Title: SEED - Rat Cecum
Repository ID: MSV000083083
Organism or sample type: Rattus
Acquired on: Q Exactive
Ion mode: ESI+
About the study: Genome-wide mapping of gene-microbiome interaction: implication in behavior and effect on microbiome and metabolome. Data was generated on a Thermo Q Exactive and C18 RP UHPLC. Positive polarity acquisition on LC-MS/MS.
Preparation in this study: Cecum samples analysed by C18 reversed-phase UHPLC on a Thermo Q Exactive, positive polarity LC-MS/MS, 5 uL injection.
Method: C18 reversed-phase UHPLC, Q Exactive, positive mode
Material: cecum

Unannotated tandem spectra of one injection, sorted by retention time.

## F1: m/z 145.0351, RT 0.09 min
84.960 13
97.008 10
104.009 4
121.966 10
122.019 100

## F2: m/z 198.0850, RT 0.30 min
70.065 12
84.081 6
84.960 6
86.096 15
87.044 5
96.044 15
108.044 6
110.060 6
110.071 28
112.039 5
112.050 15
126.055 15
136.040 10
137.069 12
138.053 92
139.015 16
140.035 6
152.070 16
152.082 40
153.064 100
154.050 30
155.079 28
156.077 12
180.065 17
180.078 6
181.058 54
189.036 5
198.087 91

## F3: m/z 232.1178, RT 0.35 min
55.055 12
70.065 24
72.081 23
81.034 13
83.049 11
84.081 32
86.060 12
86.096 15
87.044 10
90.055 23
97.011 10
100.076 50
101.060 37
101.079 21
112.076 12
114.066 14
114.091 19
116.071 12
128.071 11
150.091 10
168.102 45
172.097 14
186.076 12
186.112 57
196.096 22
214.108 37
214.144 15
232.116 100

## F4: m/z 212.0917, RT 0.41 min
55.055 17
59.050 2
70.065 29
81.034 3
82.065 7
83.049 4
84.081 7
87.044 16
101.060 29
108.044 4
112.039 34
113.082 10
114.066 4
116.070 4
125.071 7
126.055 21
152.070 9
166.086 9
166.098 10
167.118 3
168.066 4
176.070 2
188.924 4
194.081 20
194.093 16
195.112 9
195.125 11
212.090 100

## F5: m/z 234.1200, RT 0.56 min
70.065 7
74.060 12
84.081 7
101.060 6
112.076 6
156.101 11
174.113 12
176.070 7
188.071 7
216.123 10
217.097 8
234.124 100

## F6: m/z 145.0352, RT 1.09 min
84.960 10
97.008 8
98.060 5
102.970 2
118.065 2
121.966 8
122.019 100

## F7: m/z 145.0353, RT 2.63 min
62.929 3
84.960 7
97.007 9
104.009 4
121.966 16
122.019 100

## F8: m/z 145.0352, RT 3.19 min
62.929 4
84.960 6
97.007 9
103.955 2
104.008 3
121.966 21
122.019 100

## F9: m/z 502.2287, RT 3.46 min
101.006 80
127.003 5
129.930 5
147.118 7
201.229 6
210.061 6
321.190 6
381.210 100
382.211 11

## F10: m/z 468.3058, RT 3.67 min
72.100 6
110.071 86
156.077 100
468.311 54

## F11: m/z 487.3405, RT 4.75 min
50.957 5
81.070 10
95.086 10
119.085 15
135.116 8
175.148 10
187.147 10
189.162 12
205.156 8
215.220 7
298.225 7
363.037 6
454.911 8
487.347 100

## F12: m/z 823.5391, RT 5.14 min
258.809 7
313.366 6
431.247 89
449.256 100
450.260 23
798.538 7
815.460 7

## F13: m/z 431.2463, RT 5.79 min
76.089 4
326.134 5
395.225 12
413.236 73
431.246 100

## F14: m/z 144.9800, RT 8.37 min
62.929 19
103.956 13
121.966 100
144.982 3

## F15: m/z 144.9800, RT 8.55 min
62.929 21
103.955 14
121.966 100
144.982 3

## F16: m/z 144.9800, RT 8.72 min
62.929 20
103.955 13
121.966 100
144.982 4

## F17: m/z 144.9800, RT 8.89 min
62.929 19
103.955 13
121.966 100
144.982 4

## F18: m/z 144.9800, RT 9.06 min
62.929 21
103.956 14
121.966 100
144.982 3

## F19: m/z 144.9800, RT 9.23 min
62.929 21
103.955 13
121.966 100
144.982 3

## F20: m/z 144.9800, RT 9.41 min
62.929 18
103.956 13
121.966 100
144.982 4

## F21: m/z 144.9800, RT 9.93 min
62.929 19
103.955 15
120.965 3
121.966 100
144.983 3

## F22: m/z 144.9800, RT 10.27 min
62.929 18
103.956 12
120.965 2
121.966 100
144.982 2

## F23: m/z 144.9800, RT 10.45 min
62.929 18
103.956 12
121.966 100
144.982 3

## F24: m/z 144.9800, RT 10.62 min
62.929 21
103.956 12
121.966 100
144.982 3

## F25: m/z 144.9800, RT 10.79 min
62.929 19
103.956 13
121.966 100
144.982 4

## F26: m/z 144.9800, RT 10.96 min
62.929 20
103.955 13
121.966 100
144.982 4

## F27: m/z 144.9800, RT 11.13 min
62.929 19
103.956 14
121.966 100
144.982 2

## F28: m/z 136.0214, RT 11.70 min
61.071 2
94.065 3
96.068 2
109.076 4
110.111 2
121.089 3
136.021 100

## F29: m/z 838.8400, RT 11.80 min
90.977 50
158.964 58
226.951 100
282.249 2
294.938 9
362.926 18
430.914 8
438.936 2
829.252 2

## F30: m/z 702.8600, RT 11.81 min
90.977 61
158.964 60
226.952 100
294.938 6
362.924 10

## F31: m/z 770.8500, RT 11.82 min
90.977 50
147.110 2
158.964 64
226.951 100
294.938 3
362.927 19
430.914 3
612.252 2
614.549 2
723.408 2
